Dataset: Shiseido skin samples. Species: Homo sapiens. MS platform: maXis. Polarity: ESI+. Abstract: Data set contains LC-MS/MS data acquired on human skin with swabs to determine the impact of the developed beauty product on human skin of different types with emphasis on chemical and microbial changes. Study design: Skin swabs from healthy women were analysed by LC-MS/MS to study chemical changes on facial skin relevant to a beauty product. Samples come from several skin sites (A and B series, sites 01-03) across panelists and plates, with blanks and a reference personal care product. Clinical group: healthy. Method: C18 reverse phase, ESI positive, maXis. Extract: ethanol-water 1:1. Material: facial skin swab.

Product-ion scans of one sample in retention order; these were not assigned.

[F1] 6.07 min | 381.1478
m/z = 171.115, height = 22.2
m/z = 173.042, height = 23.4
m/z = 190.949, height = 22.2
m/z = 197.068, height = 22.9
m/z = 241.156, height = 13.7
m/z = 243.163, height = 22.2
m/z = 259.157, height = 18.9
m/z = 261.171, height = 14.4
m/z = 273.160, height = 9.0
m/z = 279.176, height = 18.2
m/z = 280.204, height = 16.9
m/z = 298.832, height = 18.4
m/z = 301.201, height = 100.0
m/z = 319.211, height = 28.3
m/z = 322.303, height = 12.6
m/z = 323.224, height = 9.9
m/z = 329.221, height = 10.1
m/z = 331.211, height = 12.1
m/z = 348.859, height = 9.4
m/z = 359.262, height = 27.6
m/z = 361.371, height = 11.7
m/z = 363.148, height = 18.7

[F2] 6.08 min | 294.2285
m/z = 95.046, height = 79.6
m/z = 133.101, height = 41.6
m/z = 160.057, height = 48.9
m/z = 176.151, height = 54.0
m/z = 179.137, height = 44.5
m/z = 191.977, height = 73.0
m/z = 203.098, height = 58.4
m/z = 238.138, height = 29.9
m/z = 243.147, height = 59.9
m/z = 249.219, height = 51.1
m/z = 250.923, height = 100.0
m/z = 270.927, height = 64.9
m/z = 275.281, height = 21.2
m/z = 277.222, height = 70.0
m/z = 278.212, height = 64.2
m/z = 291.958, height = 16.1

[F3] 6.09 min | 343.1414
m/z = 105.033, height = 30.4
m/z = 106.045, height = 2.3
m/z = 163.074, height = 100.0
m/z = 163.109, height = 3.5
m/z = 164.078, height = 9.8
m/z = 229.221, height = 4.1
m/z = 262.268, height = 3.7
m/z = 265.135, height = 2.8
m/z = 282.142, height = 4.4
m/z = 296.293, height = 27.1
m/z = 297.294, height = 22.4
m/z = 301.180, height = 3.6
m/z = 305.244, height = 2.0
m/z = 327.278, height = 3.5
m/z = 332.850, height = 5.0
m/z = 341.161, height = 2.7
m/z = 341.354, height = 65.4
m/z = 341.399, height = 2.6

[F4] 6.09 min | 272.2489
m/z = 104.069, height = 68.7
m/z = 109.101, height = 65.7
m/z = 133.102, height = 81.3
m/z = 170.213, height = 20.9
m/z = 175.210, height = 13.4
m/z = 197.151, height = 94.8
m/z = 200.144, height = 14.2
m/z = 202.947, height = 80.6
m/z = 203.096, height = 9.0
m/z = 221.041, height = 44.0
m/z = 254.185, height = 39.5
m/z = 256.202, height = 83.6
m/z = 263.962, height = 95.5
m/z = 270.319, height = 100.0

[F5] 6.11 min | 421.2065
m/z = 105.033, height = 3.5
m/z = 207.159, height = 2.3
m/z = 244.161, height = 3.4
m/z = 247.080, height = 2.0
m/z = 259.170, height = 2.1
m/z = 277.121, height = 2.1
m/z = 295.005, height = 2.9
m/z = 327.846, height = 2.5
m/z = 328.175, height = 2.2
m/z = 338.315, height = 2.5
m/z = 341.267, height = 100.0
m/z = 342.265, height = 15.8
m/z = 370.199, height = 2.0
m/z = 387.210, height = 3.7
m/z = 393.708, height = 3.7
m/z = 401.170, height = 2.0
m/z = 411.683, height = 2.4
m/z = 419.172, height = 5.1

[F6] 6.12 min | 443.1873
m/z = 187.021, height = 26.0
m/z = 229.022, height = 25.4
m/z = 243.181, height = 25.7
m/z = 263.198, height = 31.0
m/z = 329.813, height = 34.7
m/z = 341.171, height = 28.8
m/z = 362.249, height = 31.6
m/z = 363.248, height = 61.3
m/z = 363.318, height = 66.6
m/z = 373.208, height = 35.0
m/z = 373.228, height = 26.6
m/z = 379.707, height = 24.5
m/z = 401.171, height = 27.9
m/z = 419.181, height = 90.1
m/z = 419.267, height = 26.9
m/z = 420.225, height = 29.4
m/z = 427.090, height = 35.6
m/z = 428.504, height = 36.5
m/z = 437.184, height = 100.0
m/z = 439.176, height = 24.2
m/z = 439.246, height = 24.8
m/z = 441.182, height = 37.2

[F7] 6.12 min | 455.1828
m/z = 117.090, height = 6.1
m/z = 135.079, height = 7.0
m/z = 145.022, height = 6.7
m/z = 160.090, height = 6.5
m/z = 201.051, height = 9.7
m/z = 225.151, height = 12.1
m/z = 241.142, height = 8.3
m/z = 243.155, height = 10.1
m/z = 261.174, height = 9.9
m/z = 270.249, height = 6.7
m/z = 287.185, height = 8.9
m/z = 329.829, height = 8.8
m/z = 331.220, height = 18.6
m/z = 332.226, height = 13.3
m/z = 363.223, height = 6.7
m/z = 373.204, height = 6.3
m/z = 405.226, height = 7.1
m/z = 435.016, height = 6.8
m/z = 437.187, height = 100.0
m/z = 437.259, height = 7.4
m/z = 438.193, height = 21.9
m/z = 453.149, height = 6.4

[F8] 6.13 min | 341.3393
m/z = 105.030, height = 14.5
m/z = 109.104, height = 8.5
m/z = 163.073, height = 79.1
m/z = 163.096, height = 8.7
m/z = 170.159, height = 6.9
m/z = 227.056, height = 9.2
m/z = 264.876, height = 9.0
m/z = 270.921, height = 4.5
m/z = 273.016, height = 4.0
m/z = 281.148, height = 3.2
m/z = 296.293, height = 100.0
m/z = 297.300, height = 18.0
m/z = 298.321, height = 5.7
m/z = 307.138, height = 4.8
m/z = 311.891, height = 4.9
m/z = 321.054, height = 8.3
m/z = 336.196, height = 3.5
m/z = 339.047, height = 3.7
m/z = 339.161, height = 6.3

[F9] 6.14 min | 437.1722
m/z = 112.036, height = 9.8
m/z = 222.973, height = 12.3
m/z = 240.980, height = 10.3
m/z = 243.159, height = 13.6
m/z = 287.192, height = 14.4
m/z = 305.195, height = 19.8
m/z = 331.202, height = 10.3
m/z = 341.271, height = 12.3
m/z = 349.218, height = 10.7
m/z = 357.231, height = 14.7
m/z = 365.149, height = 9.7
m/z = 375.239, height = 31.8
m/z = 376.239, height = 24.5
m/z = 399.116, height = 10.5
m/z = 419.180, height = 100.0
m/z = 419.339, height = 13.3
m/z = 420.185, height = 13.6
m/z = 421.220, height = 11.8
m/z = 433.008, height = 9.9
m/z = 435.146, height = 10.0
m/z = 435.233, height = 10.6
m/z = 435.276, height = 41.9

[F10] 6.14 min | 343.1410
m/z = 105.035, height = 35.6
m/z = 117.052, height = 8.3
m/z = 119.085, height = 8.9
m/z = 163.076, height = 100.0
m/z = 163.175, height = 4.9
m/z = 164.083, height = 5.8
m/z = 226.116, height = 9.2
m/z = 240.236, height = 9.3
m/z = 245.078, height = 5.2
m/z = 290.894, height = 3.5
m/z = 296.297, height = 76.0
m/z = 297.295, height = 23.2
m/z = 297.809, height = 3.0
m/z = 297.941, height = 3.1
m/z = 297.972, height = 2.2
m/z = 306.363, height = 9.5
m/z = 308.913, height = 5.5
m/z = 312.163, height = 6.6
m/z = 325.171, height = 6.0
m/z = 333.910, height = 10.0
m/z = 341.248, height = 6.0
m/z = 341.352, height = 91.2

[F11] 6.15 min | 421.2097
m/z = 85.103, height = 12.4
m/z = 117.009, height = 8.7
m/z = 155.177, height = 9.6
m/z = 229.882, height = 18.4
m/z = 231.090, height = 10.2
m/z = 256.968, height = 9.3
m/z = 277.002, height = 9.4
m/z = 278.008, height = 9.2
m/z = 319.192, height = 8.2
m/z = 324.022, height = 14.8
m/z = 341.268, height = 100.0
m/z = 341.316, height = 10.2
m/z = 342.270, height = 15.8
m/z = 365.142, height = 19.7
m/z = 366.154, height = 8.2
m/z = 387.227, height = 13.5
m/z = 387.841, height = 10.1
m/z = 401.161, height = 18.6
m/z = 402.164, height = 12.6
m/z = 408.167, height = 9.0
m/z = 419.176, height = 71.2
m/z = 419.239, height = 9.4

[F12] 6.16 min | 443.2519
m/z = 89.057, height = 8.3
m/z = 133.084, height = 3.4
m/z = 155.013, height = 3.8
m/z = 195.124, height = 12.3
m/z = 202.958, height = 16.6
m/z = 205.142, height = 4.8
m/z = 220.974, height = 10.4
m/z = 228.967, height = 3.8
m/z = 276.995, height = 3.3
m/z = 360.223, height = 3.2
m/z = 363.309, height = 100.0
m/z = 363.921, height = 3.4
m/z = 364.318, height = 23.8
m/z = 365.306, height = 5.9
m/z = 397.015, height = 6.3
m/z = 399.103, height = 5.0
m/z = 402.165, height = 3.8
m/z = 405.101, height = 5.1
m/z = 405.150, height = 4.1
m/z = 423.189, height = 3.8
m/z = 424.226, height = 5.3
m/z = 437.182, height = 8.6

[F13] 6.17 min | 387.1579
m/z = 139.114, height = 5.0
m/z = 154.937, height = 11.1
m/z = 172.939, height = 16.9
m/z = 190.956, height = 16.0
m/z = 205.194, height = 6.3
m/z = 226.859, height = 5.5
m/z = 247.057, height = 4.3
m/z = 259.980, height = 4.4
m/z = 260.031, height = 11.8
m/z = 333.007, height = 4.4
m/z = 333.134, height = 5.4
m/z = 334.161, height = 6.3
m/z = 351.149, height = 22.7
m/z = 363.175, height = 5.3
m/z = 364.893, height = 5.6
m/z = 367.888, height = 5.5
m/z = 369.161, height = 100.0
m/z = 370.161, height = 10.0
m/z = 371.168, height = 2.5
m/z = 371.681, height = 3.5
m/z = 373.848, height = 7.3
m/z = 385.242, height = 4.1

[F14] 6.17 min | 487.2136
m/z = 142.946, height = 75.5
m/z = 178.114, height = 50.4
m/z = 190.999, height = 76.2
m/z = 195.051, height = 54.4
m/z = 220.972, height = 81.0
m/z = 251.161, height = 50.4
m/z = 277.100, height = 80.3
m/z = 283.180, height = 57.1
m/z = 293.124, height = 45.6
m/z = 324.120, height = 56.5
m/z = 350.170, height = 48.3
m/z = 367.280, height = 55.8
m/z = 368.280, height = 49.7
m/z = 368.819, height = 48.3
m/z = 391.178, height = 49.7
m/z = 422.274, height = 53.1
m/z = 424.288, height = 77.6
m/z = 460.883, height = 56.5
m/z = 464.113, height = 44.9
m/z = 485.202, height = 72.1
m/z = 485.286, height = 100.0
m/z = 485.321, height = 68.7

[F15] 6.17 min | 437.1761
m/z = 169.088, height = 31.0
m/z = 245.078, height = 49.4
m/z = 259.202, height = 29.4
m/z = 266.918, height = 38.4
m/z = 283.180, height = 29.8
m/z = 302.934, height = 32.7
m/z = 303.227, height = 29.4
m/z = 309.185, height = 44.9
m/z = 351.394, height = 52.7
m/z = 365.144, height = 99.6
m/z = 369.177, height = 35.5
m/z = 377.190, height = 37.6
m/z = 383.172, height = 30.2
m/z = 401.165, height = 53.9
m/z = 402.162, height = 34.7
m/z = 402.207, height = 36.3
m/z = 412.353, height = 28.6
m/z = 415.759, height = 44.5
m/z = 418.300, height = 30.2
m/z = 419.179, height = 100.0
m/z = 422.184, height = 34.7
m/z = 435.272, height = 28.6

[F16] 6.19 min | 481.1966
m/z = 221.133, height = 27.0
m/z = 223.136, height = 25.2
m/z = 241.139, height = 32.5
m/z = 243.157, height = 32.5
m/z = 269.176, height = 30.6
m/z = 287.190, height = 28.3
m/z = 293.132, height = 26.7
m/z = 313.010, height = 28.8
m/z = 321.117, height = 32.7
m/z = 331.218, height = 74.8
m/z = 375.242, height = 78.7
m/z = 376.257, height = 25.5
m/z = 393.029, height = 39.5
m/z = 397.855, height = 27.0
m/z = 401.257, height = 43.4
m/z = 405.213, height = 27.5
m/z = 419.269, height = 100.0
m/z = 420.274, height = 31.7
m/z = 420.310, height = 26.7
m/z = 443.837, height = 25.2
m/z = 463.954, height = 26.7
m/z = 479.176, height = 29.1

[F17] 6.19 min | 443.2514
m/z = 109.099, height = 6.6
m/z = 133.086, height = 22.7
m/z = 180.981, height = 7.3
m/z = 189.036, height = 9.8
m/z = 195.119, height = 18.5
m/z = 202.961, height = 35.3
m/z = 220.971, height = 25.8
m/z = 223.062, height = 9.6
m/z = 240.944, height = 17.4
m/z = 307.163, height = 7.4
m/z = 315.079, height = 6.9
m/z = 333.102, height = 21.0
m/z = 334.104, height = 6.9
m/z = 337.287, height = 9.4
m/z = 363.309, height = 100.0
m/z = 364.312, height = 18.4
m/z = 372.847, height = 7.5
m/z = 393.811, height = 8.0
m/z = 401.174, height = 7.3
m/z = 437.194, height = 6.6
m/z = 441.226, height = 10.3
m/z = 441.401, height = 9.0

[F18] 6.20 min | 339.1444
m/z = 185.900, height = 45.7
m/z = 240.142, height = 53.8
m/z = 262.962, height = 33.2
m/z = 296.295, height = 100.0
m/z = 298.687, height = 12.5
m/z = 310.207, height = 31.0
m/z = 321.252, height = 19.6
m/z = 337.105, height = 59.3

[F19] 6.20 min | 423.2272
m/z = 95.046, height = 6.6
m/z = 99.006, height = 9.7
m/z = 129.049, height = 4.1
m/z = 180.981, height = 40.5
m/z = 181.024, height = 4.8
m/z = 198.988, height = 100.0
m/z = 199.991, height = 17.2
m/z = 200.987, height = 6.8
m/z = 229.940, height = 3.7
m/z = 266.913, height = 3.9
m/z = 302.945, height = 4.1
m/z = 305.137, height = 3.1
m/z = 311.127, height = 4.5
m/z = 335.068, height = 3.8
m/z = 339.182, height = 6.6
m/z = 346.881, height = 2.8
m/z = 372.783, height = 2.6
m/z = 385.300, height = 2.6
m/z = 395.690, height = 5.2
m/z = 401.161, height = 2.6
m/z = 416.307, height = 4.5

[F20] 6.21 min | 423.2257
m/z = 99.007, height = 7.7
m/z = 101.020, height = 3.8
m/z = 113.065, height = 3.5
m/z = 113.131, height = 23.5
m/z = 114.136, height = 3.4
m/z = 165.164, height = 4.2
m/z = 176.076, height = 2.3
m/z = 180.979, height = 18.6
m/z = 198.989, height = 100.0
m/z = 199.996, height = 4.7
m/z = 200.988, height = 2.5
m/z = 211.934, height = 2.8
m/z = 217.000, height = 21.2
m/z = 231.210, height = 2.5
m/z = 240.903, height = 3.1
m/z = 259.155, height = 2.2
m/z = 335.046, height = 3.9
m/z = 356.173, height = 2.7
m/z = 361.124, height = 3.3
m/z = 387.266, height = 2.6
m/z = 394.460, height = 3.6
m/z = 405.303, height = 2.6

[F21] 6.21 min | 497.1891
m/z = 172.105, height = 8.2
m/z = 174.935, height = 32.7
m/z = 192.952, height = 18.1
m/z = 210.959, height = 13.1
m/z = 236.936, height = 14.1
m/z = 254.949, height = 21.4
m/z = 257.108, height = 22.4
m/z = 272.957, height = 33.4
m/z = 275.117, height = 49.0
m/z = 290.965, height = 23.4
m/z = 293.126, height = 100.0
m/z = 305.072, height = 17.8
m/z = 321.113, height = 9.9
m/z = 323.077, height = 23.7
m/z = 324.086, height = 15.4
m/z = 385.088, height = 26.6
m/z = 385.281, height = 8.9
m/z = 397.850, height = 8.8
m/z = 403.097, height = 28.9
m/z = 415.240, height = 8.3
m/z = 417.247, height = 8.8
m/z = 481.224, height = 16.7

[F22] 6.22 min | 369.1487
m/z = 101.058, height = 23.7
m/z = 124.087, height = 70.2
m/z = 155.940, height = 76.3
m/z = 190.953, height = 62.6
m/z = 235.079, height = 51.1
m/z = 253.197, height = 58.0
m/z = 268.255, height = 56.5
m/z = 290.871, height = 70.2
m/z = 291.979, height = 71.7
m/z = 328.884, height = 61.8
m/z = 348.195, height = 68.7
m/z = 352.112, height = 67.2
m/z = 352.146, height = 51.9
m/z = 353.198, height = 44.2
m/z = 358.872, height = 72.5
m/z = 366.895, height = 74.8
m/z = 367.255, height = 100.0
m/z = 367.375, height = 91.6

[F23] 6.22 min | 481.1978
m/z = 109.098, height = 53.3
m/z = 153.094, height = 74.4
m/z = 194.983, height = 100.0
m/z = 239.090, height = 47.2
m/z = 243.163, height = 39.0
m/z = 261.171, height = 40.5
m/z = 275.108, height = 55.4
m/z = 290.979, height = 55.4
m/z = 316.233, height = 35.4
m/z = 317.070, height = 36.4
m/z = 328.181, height = 51.8
m/z = 331.225, height = 65.6
m/z = 354.877, height = 49.7
m/z = 366.941, height = 37.4
m/z = 370.924, height = 46.7
m/z = 375.217, height = 36.9
m/z = 375.236, height = 34.4
m/z = 403.089, height = 53.8
m/z = 407.327, height = 40.5
m/z = 420.276, height = 45.1
m/z = 428.921, height = 41.5
m/z = 465.145, height = 42.6

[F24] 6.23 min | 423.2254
m/z = 99.006, height = 21.2
m/z = 99.089, height = 4.3
m/z = 101.022, height = 11.7
m/z = 113.133, height = 17.3
m/z = 180.978, height = 21.1
m/z = 198.991, height = 100.0
m/z = 199.075, height = 5.1
m/z = 199.988, height = 7.5
m/z = 216.999, height = 14.2
m/z = 239.144, height = 4.3
m/z = 254.874, height = 2.3
m/z = 294.887, height = 4.3
m/z = 309.288, height = 4.6
m/z = 311.114, height = 2.6
m/z = 341.259, height = 9.6
m/z = 345.130, height = 5.6
m/z = 359.249, height = 3.7
m/z = 364.759, height = 3.3
m/z = 388.295, height = 2.3
m/z = 421.182, height = 5.8

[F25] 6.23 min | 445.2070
m/z = 99.044, height = 4.5
m/z = 114.132, height = 4.5
m/z = 133.084, height = 5.2
m/z = 191.125, height = 3.5
m/z = 202.964, height = 44.1
m/z = 203.049, height = 4.0
m/z = 203.962, height = 5.6
m/z = 204.965, height = 4.2
m/z = 220.973, height = 100.0
m/z = 267.958, height = 3.4
m/z = 315.101, height = 6.6
m/z = 333.098, height = 66.7
m/z = 334.097, height = 10.4
m/z = 334.146, height = 3.6
m/z = 337.196, height = 5.1
m/z = 364.313, height = 3.5
m/z = 372.957, height = 4.2
m/z = 379.227, height = 4.0
m/z = 390.851, height = 3.5
m/z = 397.837, height = 3.5
m/z = 424.038, height = 3.5
m/z = 442.252, height = 4.4

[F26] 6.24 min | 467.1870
m/z = 107.065, height = 19.8
m/z = 116.985, height = 14.1
m/z = 126.939, height = 23.5
m/z = 133.087, height = 26.4
m/z = 181.045, height = 20.7
m/z = 193.968, height = 14.3
m/z = 198.963, height = 55.0
m/z = 199.071, height = 14.1
m/z = 221.133, height = 27.2
m/z = 223.094, height = 18.4
m/z = 242.950, height = 31.1
m/z = 245.069, height = 38.8
m/z = 248.907, height = 16.2
m/z = 265.251, height = 18.2
m/z = 311.083, height = 26.4
m/z = 322.133, height = 17.4
m/z = 350.866, height = 11.9
m/z = 355.077, height = 100.0
m/z = 356.080, height = 15.1
m/z = 359.361, height = 18.2
m/z = 363.398, height = 16.4
m/z = 385.288, height = 41.5

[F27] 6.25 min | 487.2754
m/z = 133.085, height = 31.9
m/z = 147.098, height = 26.7
m/z = 202.898, height = 27.2
m/z = 224.066, height = 23.6
m/z = 239.138, height = 22.8
m/z = 257.147, height = 21.4
m/z = 276.137, height = 24.4
m/z = 307.716, height = 21.9
m/z = 320.166, height = 34.2
m/z = 331.148, height = 24.4
m/z = 336.816, height = 24.7
m/z = 338.939, height = 28.1
m/z = 357.220, height = 23.6
m/z = 365.985, height = 27.2
m/z = 400.344, height = 25.0
m/z = 407.335, height = 100.0
m/z = 408.335, height = 34.7
m/z = 431.203, height = 23.9
m/z = 440.290, height = 31.4
m/z = 470.871, height = 22.2
m/z = 485.291, height = 25.6
m/z = 485.331, height = 21.4

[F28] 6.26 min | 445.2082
m/z = 117.090, height = 6.8
m/z = 129.082, height = 9.8
m/z = 133.083, height = 11.4
m/z = 153.125, height = 10.0
m/z = 202.956, height = 12.5
m/z = 220.973, height = 100.0
m/z = 221.975, height = 10.7
m/z = 223.965, height = 5.8
m/z = 239.989, height = 7.1
m/z = 243.116, height = 6.7
m/z = 262.910, height = 9.1
m/z = 275.265, height = 6.3
m/z = 307.302, height = 6.6
m/z = 315.083, height = 6.5
m/z = 333.095, height = 61.0
m/z = 334.094, height = 5.8
m/z = 342.802, height = 7.3
m/z = 345.193, height = 7.0
m/z = 351.859, height = 10.7
m/z = 358.381, height = 9.7
m/z = 365.145, height = 7.1
m/z = 424.741, height = 10.1

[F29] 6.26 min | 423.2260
m/z = 99.005, height = 13.3
m/z = 101.023, height = 12.4
m/z = 107.089, height = 3.5
m/z = 111.043, height = 9.2
m/z = 113.131, height = 44.1
m/z = 114.136, height = 8.8
m/z = 180.977, height = 38.1
m/z = 182.971, height = 7.2
m/z = 198.991, height = 100.0
m/z = 199.994, height = 4.3
m/z = 200.981, height = 5.3
m/z = 201.992, height = 13.7
m/z = 248.936, height = 6.6
m/z = 279.226, height = 7.1
m/z = 280.165, height = 3.5
m/z = 319.068, height = 6.9
m/z = 323.226, height = 7.8
m/z = 352.987, height = 4.5
m/z = 360.819, height = 8.2
m/z = 369.868, height = 5.9
m/z = 401.160, height = 6.6
m/z = 405.293, height = 8.0

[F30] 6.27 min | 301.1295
m/z = 133.112, height = 100.0
m/z = 171.133, height = 60.0
m/z = 181.157, height = 52.3
m/z = 204.883, height = 68.5
m/z = 258.008, height = 14.6
m/z = 281.913, height = 66.9
